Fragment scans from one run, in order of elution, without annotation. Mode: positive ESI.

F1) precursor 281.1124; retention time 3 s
89.0602,28
107.0705,30
147.0569,7
149.0243,4
150.0287,5
175.0503,13
193.0609,8
193.1000,26
219.0761,100
220.0796,13
237.0867,39
238.0928,5

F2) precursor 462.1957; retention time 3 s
83.0503,11
99.0444,23
111.0455,20
125.0611,5
129.0557,7
155.0722,100
156.0632,3
156.0744,5
173.0831,18
215.0944,20
243.1253,5
389.1874,4
392.7120,4
431.1910,48
432.2025,13

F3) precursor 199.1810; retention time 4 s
75.1009,11
81.0711,4
83.0501,3
83.0868,21
97.1024,7
99.0453,4
100.0760,77
109.0956,3
111.0452,7
111.1183,20
113.0609,4
114.0551,44
114.0925,7
116.1446,14
117.1037,4
117.8699,3
122.1582,3
148.1602,3
155.0723,28
199.1804,100

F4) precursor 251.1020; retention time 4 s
87.0445,28
89.0610,18
103.0756,55
117.0717,4
121.0771,8
133.0870,5
147.0568,7
149.0721,15
175.0527,35
193.0608,59
194.0664,5
200.9816,4
251.1023,100

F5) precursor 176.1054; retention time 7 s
82.0531,61
83.0615,6
86.0248,4
87.0453,16
88.0219,34
93.0456,8
94.0538,13
95.0618,28
106.0661,6
107.0615,4
108.0696,19
114.8723,3
115.0767,4
120.0569,10
131.0613,7
134.0491,6
134.0729,53
135.0791,100
136.0841,4
149.0249,6
149.0731,14
150.0565,12
153.0906,5
159.0570,5
161.0842,12
169.0361,5
176.1054,93

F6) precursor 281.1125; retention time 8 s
89.0611,28
107.0705,29
121.0778,6
147.0553,10
149.0251,7
150.0287,7
175.0525,15
193.0642,6
193.0972,27
219.0760,100
220.0797,16
237.0866,38
238.0924,5

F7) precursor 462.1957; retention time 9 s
83.0505,6
99.0451,17
111.0452,8
155.0701,100
173.0821,12
215.0948,22
243.1251,9
431.1901,58
432.1967,17

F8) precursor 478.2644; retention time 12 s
88.0765,9
111.0453,9
155.0703,71
156.0751,7
173.0827,26
217.1102,23
275.9653,6
382.7596,7
389.1856,7
433.2065,100
434.2147,10
445.1615,7
478.2640,75

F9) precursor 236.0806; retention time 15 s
90.9777,4
111.0457,9
129.0556,5
155.0702,24
163.0301,8
169.9355,7
173.0808,11
181.0399,5
183.9117,17
193.1006,5
201.9224,33
203.9382,28
213.9222,100
214.0885,5
214.9265,9
217.1094,5
218.1134,6
219.9337,13
231.9332,20
236.0803,24

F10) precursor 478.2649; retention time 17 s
112.8970,17
120.9549,4
122.9245,51
128.9293,4
155.0712,9
172.9543,6
200.9158,5
214.9626,31
229.0047,4
298.8451,5
316.9966,6
359.0047,100
377.0212,16
419.0310,6

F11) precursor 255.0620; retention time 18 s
84.9601,4
112.8959,100
114.8932,40
123.0555,3
176.9381,3
180.9064,5
196.8599,4
196.8775,25
198.8757,3
208.9548,4
232.9277,6
250.9381,8

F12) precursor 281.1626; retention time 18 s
112.8958,9
114.0914,46
114.8932,4
158.1173,12
245.1855,100
246.1888,14

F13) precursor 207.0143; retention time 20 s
76.0762,62
80.9484,5
84.9602,15
91.0548,5
100.0758,4
102.9707,5
114.0914,4
117.1106,4
120.9810,4
122.9246,5
130.1590,28
132.1018,100
133.1053,8
146.9817,9
147.0804,6
148.9342,4
149.0594,8
156.9745,16
174.9851,20
179.9906,6
184.0123,14
184.9694,23
192.0764,11
198.0012,4
201.9849,7
202.9799,37
203.9818,4
207.0136,37

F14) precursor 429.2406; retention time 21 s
96.9232,10
112.8959,100
114.8945,40
116.8924,4
180.9063,4
185.9624,4
196.8783,12
207.0169,6
212.8528,9
222.9881,15

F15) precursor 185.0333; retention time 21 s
80.0507,9
84.9601,56
86.0969,83
87.1004,10
102.0918,11
102.9704,21
112.8959,100
114.0915,14
116.9726,10
116.9975,14
117.9799,14
120.9809,23
124.9375,90
124.9999,64
133.9660,10
135.0075,34
140.0722,9
142.0192,31
142.9480,14
156.9768,17
157.0970,15
158.0124,13
158.0810,11
160.0278,66
162.9666,20
163.0047,39
172.9546,23
174.9850,24

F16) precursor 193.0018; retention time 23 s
84.9602,36
89.0610,7
100.9912,25
102.9705,16
119.0017,31
120.9824,11
128.9875,7
135.0456,7
136.0617,10
141.9706,9
146.0289,17
146.9982,29
149.0730,7
154.0350,9
158.0269,9
161.0044,7
164.0963,7
164.9855,10
165.0092,55
166.9429,8
170.9140,16
170.9753,11
174.9927,9
178.0609,12
179.9908,9
183.0202,56
188.9242,100
193.0047,35

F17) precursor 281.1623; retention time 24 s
114.0915,46
115.0949,3
158.1174,13
245.1856,100
246.1889,14

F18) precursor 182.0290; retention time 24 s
90.9481,4
91.0546,6
95.0494,3
113.9638,25
116.9663,19
119.0493,16
123.0441,29
130.9818,17
131.9740,18
136.0756,76
137.0792,8
141.9585,3
144.9973,14
147.0439,14
156.9973,7
158.0165,4
159.0130,100
159.9690,8
160.0133,11
161.0092,4
165.0544,31
166.0578,4

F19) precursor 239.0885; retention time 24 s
84.9609,1
89.0611,7
108.0817,1
122.0282,2
130.1606,13
133.0869,2
136.0632,2
136.0768,1
144.9992,7
151.9852,2
163.0287,1
171.0133,6
172.9545,5
186.9915,4
187.0103,4
188.0426,2
190.9653,4
192.0795,4
193.9312,2
199.9927,2
203.9148,5
209.1048,2
211.9433,2
215.9140,1
215.9368,1
224.9664,2
233.9247,2
239.0884,100

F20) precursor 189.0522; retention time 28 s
85.0289,24
86.0969,100
87.0454,19
88.0770,8
99.0444,20
100.0760,43
103.0428,10
105.9355,7
105.9633,16
114.0928,13
118.0880,8
119.0030,10
123.9466,11
128.0721,19
128.9509,35
137.0137,11
144.1382,41
145.0512,10
145.0756,16
146.9611,50
161.0833,27
162.0928,7
163.0298,27
171.0570,12
171.0683,10
179.0243,7
181.0379,14
189.0550,13

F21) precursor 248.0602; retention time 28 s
84.9606,10
103.0406,5
111.0449,6
114.0916,60
115.0963,47
116.0986,17
118.0878,100
129.0554,6
132.1029,6
133.0182,6
144.9990,5
151.0291,6
159.1226,6
160.1236,16
163.0291,5
177.0451,7
187.0981,10
193.9685,6
203.0506,17
221.0367,21
222.0206,6
224.9304,8
224.9679,44
225.0457,6
226.9596,6
232.0735,7
237.9109,9
248.0615,79

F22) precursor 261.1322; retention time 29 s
83.0504,10
84.9606,4
85.0297,11
86.0977,8
89.0607,3
98.9849,3
100.0770,3
111.0443,15
114.0915,37
127.0763,6
129.0561,7
132.1019,100
149.0232,30
155.0700,81
156.0759,9
158.1197,16
173.0831,26
199.9922,4
217.1093,3
261.1359,52

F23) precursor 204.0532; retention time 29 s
84.9610,10
85.0289,100
86.0327,4
87.0451,5
90.9488,3
95.0171,3
103.0404,9
114.0922,4
116.1084,12
121.0766,4
126.0559,3
128.9523,13
130.1604,4
138.0561,4
144.0667,5
144.1032,4
145.0514,24
145.0771,5
146.9520,4
146.9630,18
147.0805,4
149.0710,24
162.1030,3
171.0648,5
181.0138,3
188.0840,12
192.9642,30
199.9898,21

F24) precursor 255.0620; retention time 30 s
83.0871,8
84.9607,16
87.0452,8
89.0607,10
97.9897,5
100.0767,9
102.9716,5
103.0765,7
121.1326,6
130.1605,9
132.1034,18
133.0868,6
149.0710,54
175.0511,6
175.0878,7
192.0765,96
193.0827,17
193.0995,26
209.1064,100
210.1079,16
213.9255,26
215.2164,5
219.1148,15
232.9295,5
236.1419,7
237.1266,5
250.9389,6
255.0648,17

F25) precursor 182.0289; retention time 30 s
90.9481,7
100.1124,4
113.9638,56
116.9663,21
119.0492,3
123.0442,6
123.0917,6
130.9818,24
131.9741,43
136.0755,14
141.9584,10
144.9973,12
155.9746,4
156.9973,7
158.0169,4
158.9770,6
159.0129,100
159.9688,19
160.0132,11
161.0092,3
165.0545,6

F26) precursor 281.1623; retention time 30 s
88.0769,4
89.0611,12
107.0705,10
114.0915,48
136.0616,14
150.0791,4
158.1174,11
175.0518,4
193.0968,10
219.0760,27
220.0839,5
237.0871,12
245.1616,6
245.1854,100
246.1887,14

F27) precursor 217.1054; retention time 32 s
83.0496,4
85.0296,1
85.0653,1
89.0601,3
101.0611,4
111.0442,13
112.0489,1
127.0753,1
129.0545,8
155.0700,24
156.0735,3
172.9535,1
173.0806,23
174.0841,2
199.0963,2
200.0428,1
217.1046,100

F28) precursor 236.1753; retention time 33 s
87.0452,3
88.0761,79
89.0608,3
89.0803,4
148.0886,4
149.0707,29
149.1086,3
155.0703,9
163.0301,4
173.0831,4
176.0845,4
183.9146,3
201.9254,5
203.9378,6
207.1363,100
208.1396,15
213.9222,23
214.0896,4
231.9355,4
236.1754,64

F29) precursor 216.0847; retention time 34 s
83.0496,14
89.0238,3
89.0601,12
100.1124,32
101.0600,15
101.1155,4
111.0442,55
116.1069,8
127.0753,5
129.0546,32
147.0651,3
155.0700,100
156.0735,5
173.0806,99
174.0842,3
199.0965,9
200.0426,8
216.0843,13

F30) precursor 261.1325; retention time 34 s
83.0502,3
84.0458,2
84.9607,5
89.0609,3
100.0768,3
111.0456,12
114.0917,25
114.1289,7
127.0764,3
129.0562,7
132.1036,31
149.0234,20
155.0701,72
156.0756,7
158.1199,7
173.0807,20
217.1105,4
229.0699,3
237.9109,3
261.1354,100

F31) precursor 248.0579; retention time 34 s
84.9607,24
99.0451,7
100.0765,13
111.0453,17
114.0929,55
115.0764,14
115.0964,51
116.0982,14
118.0878,100
124.0879,11
129.0471,8
129.0556,27
136.0632,33
160.1245,10
187.0614,12
193.0991,9
213.8376,9
215.0733,9
215.0918,43
221.0728,10
222.0460,18
224.9662,33
226.9248,11
226.9569,9
232.0748,33
235.2211,8
240.0568,18
248.0610,54

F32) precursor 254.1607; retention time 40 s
89.0602,22
103.0769,4
107.0719,9
133.0860,9
149.0708,55
192.0517,4
192.0765,100
193.0824,13
193.1000,18
209.1030,62
210.1061,8
213.9262,4
239.1529,7

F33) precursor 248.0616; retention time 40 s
84.9612,15
87.0452,5
100.0773,5
102.9718,7
103.0404,8
111.0448,10
112.8972,4
114.0916,45
115.0764,8
115.0949,31
116.0980,5
118.0878,57
129.0560,9
132.1035,6
133.1018,4
149.0724,6
192.0793,18
201.1248,5
203.9398,7
215.0920,28
221.0714,9
224.9307,6
225.0445,5
226.9249,5
226.9562,6
231.0897,7
232.0746,8
248.0619,100

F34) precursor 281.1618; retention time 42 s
88.0767,6
89.0602,16
107.0705,15
114.0915,43
158.1198,10
193.0971,14
219.0761,47
220.0828,8
237.0869,20
238.0943,3
245.1856,100
246.1887,15
251.1674,7
271.0162,6

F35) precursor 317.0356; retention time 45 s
88.9543,4
123.0933,23
216.1253,9
246.0378,10
249.0389,24
255.0833,6
264.0499,20
271.0307,44
289.0406,100
290.0464,22
291.0443,5
299.0306,19
317.0358,36

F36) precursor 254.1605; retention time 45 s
89.0611,13
103.0395,3
133.0859,8
149.0708,12
175.0519,3
192.0764,100
193.0804,12
209.1030,68
210.1062,9
239.1484,8

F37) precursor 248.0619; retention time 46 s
84.9609,5
103.0405,13
111.0453,6
114.0929,35
115.0765,6
115.0949,32
116.0978,14
116.9674,3
118.0864,51
129.0554,5
143.0714,4
160.1244,4
161.0834,4
173.0828,3
177.0450,4
181.0007,4
181.0193,7
182.0186,6
183.0130,59
192.0788,13
203.0255,14
203.9406,3
221.0360,5
221.0719,4
224.9296,7
225.0459,4
226.9573,7
248.0620,100

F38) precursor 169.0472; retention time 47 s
81.0712,13
83.0866,7
85.0295,6
89.0714,62
109.0663,35
111.0452,12
111.0805,58
116.9664,40
117.9673,7
118.9647,12
125.0609,6
126.0301,35
126.0914,100
126.9566,6
127.0962,15
130.9818,51
131.9830,11
132.9794,7
139.9835,6
141.0408,67
142.9824,6
144.9677,7
144.9973,79
146.0001,27
146.9832,25
146.9962,33
152.0109,18
169.0489,62

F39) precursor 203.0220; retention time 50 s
83.0503,7
84.9608,3
85.0289,55
100.0768,3
101.0600,25
102.0927,3
111.0455,22
114.0927,7
128.9521,2
129.0546,31
130.0595,2
139.9835,3
141.0237,3
145.0496,11
146.0617,9
146.9626,4
147.0668,10
157.0192,2
159.0209,3
159.0351,23
159.0936,7
163.9420,3
177.0459,10
185.0148,26
185.0726,4
187.0876,2
188.0731,13
203.0224,100

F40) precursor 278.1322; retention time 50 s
84.9612,8
88.0761,99
100.0771,3
100.1123,53
101.1162,6
128.0720,4
129.0560,3
149.0252,100
155.0702,15
167.0347,5
173.0806,16
186.0522,10
192.0762,17
193.0993,8
200.9210,8
217.1093,3
218.9315,8
228.9157,7
251.1665,10
261.1370,12
274.9213,3

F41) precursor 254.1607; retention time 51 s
87.0454,4
89.0601,28
103.0393,10
103.0767,5
133.0875,18
149.0729,12
175.0524,4
177.1141,4
192.0522,4
192.0764,100
193.0826,13
209.1030,66
210.1062,8
211.0469,4
213.9256,5
219.0897,5
239.1485,19

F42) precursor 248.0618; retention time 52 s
84.9607,4
87.0451,3
99.0454,3
100.0769,4
111.0449,5
114.0928,17
115.0764,4
115.0963,13
116.0986,6
116.9677,4
118.0864,38
129.0560,4
155.0717,5
161.0827,4
165.0041,5
173.0827,4
181.0004,4
181.0201,12
182.0192,21
183.0128,100
192.9129,5
203.0256,18
210.9238,7
221.0351,4
224.9302,7
226.9572,4
237.9119,7
248.0623,37

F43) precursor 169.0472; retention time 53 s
79.0556,3
81.0712,7
83.0869,8
85.0297,7
89.0723,29
107.9614,3
109.0663,22
111.0812,5
116.9663,19
117.9672,5
118.9645,10
126.0300,12
126.0913,100
127.0764,3
127.0965,8
130.9835,18
139.9835,6
140.9838,4
141.0424,23
141.9799,3
142.9835,3
144.9973,24
146.0002,7
146.9835,13
146.9963,11
147.9462,6
152.0099,4
169.0490,40

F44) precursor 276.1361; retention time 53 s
100.1124,100
101.1160,6
132.0586,5
141.0100,5
167.0283,3
184.0550,14

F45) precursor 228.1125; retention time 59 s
84.0458,26
84.9612,30
86.0614,8
86.0977,9
87.0451,7
105.9459,5
114.0928,10
116.0716,12
118.0871,11
125.0250,30
129.0555,6
169.0512,8
174.1302,6
183.1153,22
185.0907,6
187.0880,7
188.0810,9
192.9135,26
200.0436,7
206.9668,7
208.9589,66
210.9242,29
214.0618,100

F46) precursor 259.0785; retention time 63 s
84.9609,1
86.0975,1
87.0454,3
111.0456,3
113.0606,1
114.0855,1
114.0929,4
127.0767,1
129.0558,1
132.1033,1
149.0140,1
149.0252,3
155.0700,15
157.0490,1
158.1193,1
173.0830,4
187.0605,4
215.0563,1
225.8912,1
237.9119,3
246.9542,1
255.9211,1
259.0784,100

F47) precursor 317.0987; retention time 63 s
102.0924,26
108.8563,14
140.8362,17
176.0925,28
216.1263,100
217.1282,18
287.0770,17
294.8687,18

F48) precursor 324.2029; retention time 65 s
85.0297,12
88.0761,100
89.0802,4
97.0299,3
111.0453,5
112.0518,11
155.0720,12
173.0807,16
192.0796,26
217.1071,28
218.1122,7
279.1447,67
280.1512,4

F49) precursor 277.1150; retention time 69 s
84.9608,1
87.0455,1
88.0761,40
111.0453,2
149.0232,27
155.0720,8
173.0831,7
192.0797,10
250.0533,2
253.8836,2
254.9121,2
261.1367,10
272.9239,3
277.1153,100

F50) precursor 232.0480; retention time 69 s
84.9610,22
85.0297,38
111.0454,23
125.0247,17
155.0721,25
171.0651,100
173.0810,38
174.1297,17
208.9586,39
214.0617,20
217.1068,67

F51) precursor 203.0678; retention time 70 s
83.0502,2
84.9608,4
85.0289,32
87.0451,5
99.0442,16
100.0767,3
105.9356,2
111.0448,3
113.0608,4
114.0922,5
123.9467,3
128.9522,2
129.0561,4
139.9835,8
144.0826,2
145.0500,8
146.0616,13
146.9626,4
155.9761,3
159.0662,3
159.0936,11
163.9421,9
181.9520,4
185.0725,8
187.0880,5
188.0708,16
194.9446,3
203.0673,100

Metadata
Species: Homo sapiens
Instrument: Q Exactive
Study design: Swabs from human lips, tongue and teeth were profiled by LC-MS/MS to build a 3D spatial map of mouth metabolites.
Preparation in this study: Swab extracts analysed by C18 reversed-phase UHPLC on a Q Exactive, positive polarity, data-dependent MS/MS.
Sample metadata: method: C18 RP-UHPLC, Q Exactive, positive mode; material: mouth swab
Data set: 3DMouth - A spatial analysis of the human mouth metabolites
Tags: Human, Swab, Mouth, Teeth
Repository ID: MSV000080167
